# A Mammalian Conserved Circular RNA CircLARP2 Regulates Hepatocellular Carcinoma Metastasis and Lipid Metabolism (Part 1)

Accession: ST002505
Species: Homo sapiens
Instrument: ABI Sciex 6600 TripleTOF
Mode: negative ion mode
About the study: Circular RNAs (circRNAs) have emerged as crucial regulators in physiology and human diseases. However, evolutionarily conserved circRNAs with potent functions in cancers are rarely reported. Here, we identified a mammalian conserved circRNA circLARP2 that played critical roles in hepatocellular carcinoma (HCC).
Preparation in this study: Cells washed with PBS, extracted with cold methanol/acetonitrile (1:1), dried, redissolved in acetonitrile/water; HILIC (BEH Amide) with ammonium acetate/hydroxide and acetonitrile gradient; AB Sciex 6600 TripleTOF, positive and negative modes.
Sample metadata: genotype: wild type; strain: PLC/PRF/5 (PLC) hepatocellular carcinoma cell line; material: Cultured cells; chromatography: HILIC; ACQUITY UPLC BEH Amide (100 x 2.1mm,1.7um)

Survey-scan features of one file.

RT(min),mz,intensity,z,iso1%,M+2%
10.59,141.0169,1.4e3,-,-,-
10.59,265.1498,2.6e3,-,-,-
10.59,117.9283,1.3e3,-,-,-
10.60,231.9435,1.2e3,-,-,-
10.61,119.9468,1.1e3,-,-,-
10.62,154.9474,3.8e3,-,-,-
10.62,233.1554,3.0e3,-,-,-
10.63,183.0054,1.3e3,-,-,-
10.64,114.9355,1.7e3,-,-,-
10.64,223.0301,1.1e3,-,-,-
10.66,136.9387,1.6e3,-,-,-
10.66,135.0436,1.1e3,-,-,-
10.66,223.0269,1.1e3,-,-,-
10.67,196.0100,1.2e3,-,-,-
10.67,152.0360,1.5e3,-,-,-
10.68,220.1443,1.3e3,-,-,-
10.69,99.9252,3.6e3,1,14,-
10.70,227.2002,1.1e3,-,-,-
10.71,172.9601,1.8e3,1,14,-
10.72,172.9576,2.5e3,1,10,-
10.72,196.0121,1.2e3,-,-,-
10.72,180.0330,4.0e3,-,-,-
10.72,119.0166,2.0e3,-,-,-
10.72,143.1078,4.2e3,1,13,-
10.73,158.1264,1.9e3,-,-,-
10.73,129.0920,1.6e3,-,-,-
10.76,143.1057,4.3e3,-,-,-
10.76,250.1444,2.1e3,-,-,-
10.76,158.1287,1.5e3,1,18,-
10.76,183.0058,1.3e3,-,-,-
10.76,233.1542,3.5e3,-,-,-
10.76,117.9278,1.4e3,-,-,-
10.79,158.1255,1.8e3,1,8,-
10.80,265.1515,2.0e3,-,-,-
10.81,255.2327,3.8e3,1,28,-
10.81,152.0343,1.6e3,-,-,-
10.81,172.1419,1.1e3,-,-,-
10.81,219.1745,2.0e3,-,-,-
10.81,136.9356,1.8e3,-,-,-
10.82,180.0356,3.6e3,-,-,-
10.82,141.0157,1.9e3,-,-,-
10.82,183.0051,1.3e3,-,-,-
10.82,172.9579,2.6e3,-,-,-
10.83,283.2633,2.8e3,-,-,-
10.84,141.0185,1.4e3,-,-,-
10.85,223.0298,1.3e3,-,-,-
10.86,220.1470,1.6e3,-,-,-
10.87,135.0452,1.1e3,-,-,-
10.87,141.9232,1.4e3,-,-,-
10.87,213.1850,1.2e3,-,-,-
10.88,233.1565,4.1e3,-,-,-
10.88,185.1544,2.9e3,-,-,-
10.88,283.2684,2.8e3,-,-,-
10.88,255.2303,3.4e3,-,-,-
10.88,96.9602,2.4e3,-,-,-
10.88,231.9426,1.5e3,-,-,-
10.90,135.9706,3.8e3,-,-,-
10.90,213.1896,1.1e3,-,-,-
10.90,283.2606,2.6e3,-,-,-
10.90,196.0092,1.5e3,-,-,-
10.92,199.1701,2.7e3,-,-,-
10.92,134.8945,1.3e3,-,-,-
10.92,227.2012,1.4e3,-,-,-
10.92,119.0167,1.4e3,-,-,-
10.92,232.9253,1.3e3,-,-,-
10.93,183.0042,1.4e3,1,11,-
10.94,136.9374,1.6e3,1,18,-
10.94,141.9259,1.4e3,-,-,-
10.95,223.0263,1.5e3,-,-,-
10.95,233.1547,3.4e3,-,-,-
10.95,248.9739,2.6e3,-,-,-
10.95,183.1392,2.5e3,-,-,-
10.95,158.1278,2.3e3,-,-,-
10.96,138.0195,2.6e3,-,-,-
10.96,129.0922,1.5e3,-,-,-
10.96,231.9460,1.5e3,-,-,-
10.97,227.2032,1.2e3,-,-,-
10.97,152.0364,1.9e3,-,-,-
10.98,255.2326,4.0e3,-,-,-
10.98,114.9351,1.9e3,-,-,-
10.98,220.1449,1.6e3,-,-,-
10.99,231.9438,1.4e3,-,-,-
10.99,223.0242,1.2e3,-,-,-
10.99,135.9714,4.1e3,-,-,-
11.00,149.0266,1.1e3,-,-,-
11.00,171.1389,8.8e3,-,-,-
11.00,265.1438,2.0e3,1,19,-
11.00,62.9855,1.8e3,-,-,-
11.01,196.0124,1.6e3,-,-,-
11.02,172.9573,2.2e3,-,-,-
11.02,149.0221,1.2e3,-,-,-
11.03,183.1388,2.7e3,-,-,-
11.03,265.1495,2.3e3,1,20,10
11.03,136.9358,1.5e3,-,-,-
11.04,220.1471,1.9e3,-,-,-
11.05,248.9744,3.2e3,-,-,-
11.05,185.1550,3.0e3,-,-,-
11.06,183.1368,2.5e3,-,-,-
11.06,146.9655,7.9e3,-,-,-
11.07,89.0244,2.0e3,-,-,-
